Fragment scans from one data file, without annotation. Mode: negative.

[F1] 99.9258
ProductMz             Relative intensity
===========================================
83.931                4.5
99.926                100.0

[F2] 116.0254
ProductMz             Relative intensity
===========================================
65.014                14.1
89.015                24.4
99.926                100.0
116.026               23.4

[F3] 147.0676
ProductMz             Relative intensity
===========================================
58.959                14.2
61.988                100.0
70.030                9.8
87.925                3.0
102.949               16.7
105.046               3.3
120.032               30.4
120.066               3.7

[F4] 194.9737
ProductMz             Relative intensity
===========================================
70.069                2.4
106.041               100.0
130.992               4.1
194.974               17.3

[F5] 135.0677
ProductMz             Relative intensity
===========================================
65.014                18.0
67.030                3.0
69.916                16.0
73.969                2.6
79.957                2.7
80.965                100.0
105.961               19.7
118.041               4.6
120.044               15.8
122.909               3.3
135.068               20.6

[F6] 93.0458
ProductMz             Relative intensity
===========================================
52.355                76.4
54.877                72.9
71.680                100.0
75.083                72.6
87.085                64.6

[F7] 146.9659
ProductMz             Relative intensity
===========================================
58.958                2.1
61.988                100.0
69.519                3.7
70.263                5.5
102.948               2.4

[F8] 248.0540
ProductMz             Relative intensity
===========================================
68.955                3.8
72.009                3.0
93.034                3.2
119.050               5.6
163.040               13.5
180.067               100.0
192.929               2.8
202.049               16.2

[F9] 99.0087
ProductMz             Relative intensity
===========================================
55.018                22.0
81.953                14.6
99.008                100.0

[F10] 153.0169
ProductMz             Relative intensity
===========================================
67.972                3.3
87.045                42.0
96.960                76.3
112.956               12.0
153.018               100.0

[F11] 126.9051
ProductMz             Relative intensity
===========================================
69.997                1.7
70.004                1.1
126.905               100.0

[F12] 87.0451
ProductMz             Relative intensity
===========================================
69.958                21.7
74.999                4.7
87.045                100.0
